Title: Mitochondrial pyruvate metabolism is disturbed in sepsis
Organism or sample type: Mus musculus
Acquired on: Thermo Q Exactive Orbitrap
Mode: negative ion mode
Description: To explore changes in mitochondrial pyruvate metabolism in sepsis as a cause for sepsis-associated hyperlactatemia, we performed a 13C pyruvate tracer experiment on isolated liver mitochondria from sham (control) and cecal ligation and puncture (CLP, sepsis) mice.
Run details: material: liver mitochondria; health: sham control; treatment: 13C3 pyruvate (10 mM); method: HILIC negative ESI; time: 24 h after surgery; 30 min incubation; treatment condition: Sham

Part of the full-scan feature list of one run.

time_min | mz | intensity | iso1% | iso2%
21.30 | 147.030 | 1.3e6 | - | -
21.30 | 245.138 | 4.9e5 | - | -
21.34 | 114.100 | 5.7e5 | - | -
21.35 | 352.156 | 1.7e6 | - | -
21.35 | 147.030 | 1.1e6 | - | -
21.36 | 246.134 | 8.4e5 | - | -
21.37 | 130.944 | 1.4e7 | - | -
21.37 | 113.097 | 8.2e6 | - | -
21.37 | 239.089 | 6.7e5 | - | -
21.38 | 158.090 | 2.6e6 | - | -
21.38 | 271.154 | 6.3e5 | - | -
21.39 | 215.092 | 5.2e5 | - | -
21.40 | 143.071 | 2.8e6 | 7 | -
21.41 | 214.144 | 2.2e6 | 12 | -
21.41 | 253.050 | 1.3e6 | 19 | -
21.42 | 210.149 | 1.1e7 | 13 | -
21.43 | 130.944 | 1.5e7 | 1 | -
21.43 | 269.113 | 6.4e5 | - | -
21.44 | 90.019 | 6.9e6 | - | -
21.44 | 115.040 | 4.8e6 | - | -
21.44 | 214.108 | 2.6e6 | 12 | -
21.49 | 244.118 | 1.2e6 | - | -
21.52 | 130.087 | 6.6e5 | - | -
21.53 | 244.154 | 1.2e7 | 13 | -
21.54 | 130.944 | 1.3e7 | - | -
21.57 | 174.077 | 7.0e5 | - | -
21.60 | 87.046 | 6.7e5 | - | -
21.60 | 298.237 | 6.5e5 | - | -
21.61 | 130.944 | 1.2e7 | - | -
21.61 | 298.128 | 6.8e5 | - | -
21.66 | 173.082 | 3.2e6 | - | -
21.66 | 242.103 | 8.1e5 | - | -
21.66 | 395.147 | 7.1e5 | - | -
21.67 | 821.182 | 1.5e6 | - | -
21.67 | 342.565 | 6.8e5 | - | -
21.68 | 128.108 | 2.0e6 | - | -
21.68 | 464.104 | 6.2e5 | - | -
21.70 | 216.123 | 1.2e6 | 11 | -
21.71 | 185.101 | 4.6e5 | - | -
21.74 | 184.097 | 4.7e6 | - | -
21.75 | 171.102 | 5.2e6 | 9 | -
21.78 | 130.944 | 1.3e7 | - | -
21.81 | 277.154 | 1.3e6 | 16 | -
21.81 | 317.206 | 5.2e5 | - | -
21.85 | 134.894 | 4.6e5 | - | -
21.85 | 288.180 | 1.2e7 | - | -
21.85 | 153.056 | 2.1e6 | 9 | -
21.85 | 274.165 | 1.8e6 | - | -
21.85 | 264.136 | 7.4e5 | - | -
21.87 | 156.103 | 1.4e7 | 9 | -
21.87 | 192.139 | 1.6e6 | - | -
21.89 | 130.944 | 1.3e7 | 1 | -
21.89 | 289.183 | 1.8e6 | - | -
21.89 | 230.139 | 1.4e6 | - | -
21.93 | 280.154 | 9.8e5 | - | -
21.97 | 211.097 | 4.6e5 | - | -
21.98 | 194.118 | 6.7e5 | - | -
22.07 | 311.138 | 5.9e5 | - | -
22.10 | 272.185 | 5.9e6 | - | -
22.14 | 273.189 | 9.4e5 | - | -
22.14 | 325.248 | 4.9e5 | - | -
22.15 | 284.222 | 4.2e6 | 18 | -
22.15 | 125.061 | 2.0e6 | - | -
22.15 | 199.097 | 8.6e5 | - | -
22.18 | 273.181 | 6.1e5 | - | -
22.18 | 231.106 | 5.3e5 | - | -
22.19 | 158.118 | 7.1e6 | - | -
22.19 | 268.118 | 3.4e6 | 15 | -
22.19 | 198.113 | 2.4e6 | - | -
22.19 | 286.237 | 2.2e6 | - | -
22.19 | 168.139 | 2.1e6 | - | -
22.19 | 154.124 | 7.7e5 | - | -
22.22 | 147.030 | 1.1e6 | - | -
22.22 | 159.122 | 6.0e5 | - | -
22.24 | 230.102 | 5.2e6 | - | -
22.25 | 382.548 | 2.1e6 | - | -
22.28 | 130.944 | 1.4e7 | - | -
22.28 | 224.128 | 4.5e6 | 13 | -
22.28 | 196.061 | 4.2e6 | 11 | -
22.28 | 185.081 | 3.2e6 | - | -
22.28 | 226.108 | 1.6e6 | 13 | -
22.28 | 227.176 | 1.4e6 | - | -
22.28 | 174.113 | 1.2e6 | - | -
22.29 | 201.124 | 1.4e6 | - | -
22.30 | 383.050 | 5.1e5 | - | -
22.31 | 766.105 | 3.2e6 | 24 | -
22.31 | 231.170 | 5.2e5 | - | -
22.33 | 130.944 | 1.3e7 | - | -
22.33 | 269.087 | 9.0e6 | - | -
22.38 | 240.123 | 4.8e6 | 14 | -
22.38 | 255.134 | 7.2e5 | - | -
22.42 | 142.087 | 3.7e6 | - | -
22.43 | 130.944 | 1.4e7 | 1 | -
22.43 | 212.979 | 5.8e5 | - | -
22.44 | 168.989 | 1.1e6 | - | -
22.45 | 237.160 | 9.7e5 | - | -
22.45 | 283.165 | 5.5e5 | - | -
22.46 | 314.268 | 7.2e5 | - | -
22.48 | 213.124 | 2.5e6 | - | -
22.49 | 254.085 | 8.0e5 | - | -
22.56 | 266.138 | 1.4e6 | - | -
22.56 | 274.201 | 1.4e6 | - | -
22.56 | 283.117 | 1.1e6 | - | -
22.57 | 139.076 | 9.3e5 | - | -
22.57 | 209.118 | 7.6e5 | - | -
22.59 | 404.557 | 2.9e6 | 25 | -
22.59 | 201.076 | 2.1e6 | 10 | -
22.59 | 191.019 | 1.4e6 | - | -
22.59 | 808.115 | 1.1e6 | 45 | -
22.60 | 209.165 | 7.3e6 | 13 | -
22.60 | 88.988 | 5.6e5 | - | -
22.61 | 810.122 | 7.4e6 | 24 | -
22.62 | 832.104 | 6.6e5 | - | -
22.64 | 271.246 | 1.0e6 | - | -
22.64 | 271.056 | 6.1e5 | - | -
22.66 | 403.554 | 4.9e5 | - | -
22.67 | 229.163 | 1.9e6 | - | -
22.67 | 212.137 | 9.2e5 | - | -
22.67 | 209.129 | 8.0e5 | - | -
22.70 | 228.159 | 1.5e7 | - | -
22.70 | 270.242 | 5.7e6 | - | -
22.70 | 261.152 | 1.0e6 | - | -
22.72 | 99.009 | 9.0e5 | - | -
22.74 | 260.149 | 7.8e6 | - | -
22.74 | 264.123 | 1.3e6 | - | -
22.75 | 185.129 | 1.3e6 | - | -
22.77 | 178.087 | 1.1e6 | - | -
22.78 | 278.115 | 1.4e6 | - | -
22.78 | 356.205 | 7.6e5 | - | -
22.78 | 139.113 | 6.3e5 | - | -
22.78 | 358.057 | 6.1e5 | - | -
22.79 | 183.102 | 2.9e6 | 11 | -
22.79 | 85.029 | 2.2e6 | - | -
22.80 | 115.076 | 1.8e6 | - | -
22.80 | 302.159 | 1.1e6 | 17 | -
22.81 | 259.137 | 1.6e6 | - | -
22.81 | 230.175 | 1.4e6 | - | -
22.81 | 285.188 | 4.9e5 | - | -
22.82 | 127.076 | 4.8e6 | 7 | -
22.82 | 113.061 | 2.5e6 | - | -
22.85 | 284.185 | 2.8e6 | - | -
22.85 | 330.154 | 7.2e5 | - | -
22.86 | 450.070 | 1.2e6 | 28 | -
22.88 | 258.133 | 1.2e7 | - | -
22.88 | 210.077 | 1.1e7 | - | -
22.88 | 254.102 | 1.2e6 | - | -
22.89 | 901.146 | 7.0e5 | - | -
22.92 | 73.029 | 4.0e6 | - | -
22.93 | 271.137 | 7.0e5 | - | -
22.94 | 327.263 | 2.0e6 | 21 | -
22.94 | 211.080 | 1.1e6 | - | -
22.95 | 169.087 | 2.5e6 | - | -
22.95 | 455.275 | 1.5e6 | 26 | -
22.95 | 294.131 | 9.9e5 | - | -
22.95 | 471.270 | 9.1e5 | 27 | -
22.95 | 441.259 | 5.3e5 | - | -
22.96 | 237.123 | 6.4e5 | - | -
22.97 | 156.139 | 1.8e6 | - | -
22.98 | 422.202 | 1.4e6 | 14 | -
22.99 | 425.264 | 1.5e6 | 24 | -
22.99 | 441.296 | 9.3e5 | - | -
23.00 | 73.029 | 6.0e6 | - | -
23.00 | 125.097 | 8.7e5 | - | -
23.01 | 114.092 | 1.5e6 | - | -
23.02 | 128.108 | 1.4e7 | - | -
23.02 | 188.092 | 2.3e6 | - | -
23.02 | 328.047 | 6.9e5 | - | -
23.03 | 285.180 | 1.4e6 | - | -
23.04 | 241.107 | 5.9e5 | - | -
23.05 | 511.338 | 7.0e5 | - | -
23.06 | 439.280 | 4.1e6 | 26 | -
23.07 | 469.291 | 2.1e6 | 30 | -
23.08 | 169.123 | 5.7e5 | - | -
23.08 | 467.275 | 5.0e5 | - | -
23.08 | 461.262 | 4.6e5 | - | -
23.09 | 512.333 | 5.0e5 | - | -
23.10 | 238.144 | 3.7e6 | - | -
23.10 | 227.141 | 1.6e6 | - | -
23.11 | 308.146 | 1.7e6 | - | -
23.11 | 209.105 | 1.1e6 | - | -
23.11 | 437.221 | 6.4e5 | - | -
23.11 | 100.933 | 1.0e7 | - | -
23.11 | 453.295 | 8.2e6 | 25 | 4
23.11 | 455.311 | 1.8e6 | 32 | -
23.11 | 298.164 | 1.5e6 | 21 | -
23.11 | 99.009 | 1.0e6 | - | -
23.11 | 226.180 | 5.3e5 | - | -
23.11 | 497.322 | 5.2e5 | - | -
23.12 | 226.150 | 2.5e6 | 12 | 108
23.12 | 481.291 | 1.3e6 | - | -
23.12 | 493.327 | 4.7e5 | - | -
23.13 | 220.133 | 7.5e5 | - | -
23.14 | 436.218 | 3.0e6 | 19 | -
23.14 | 226.138 | 2.5e6 | - | -
23.14 | 475.278 | 7.7e5 | - | -
23.15 | 260.149 | 1.0e7 | - | -
23.15 | 507.343 | 1.7e6 | 35 | -
23.15 | 165.055 | 6.1e5 | - | -
23.15 | 271.165 | 4.8e5 | - | -
23.16 | 286.128 | 8.2e5 | - | -
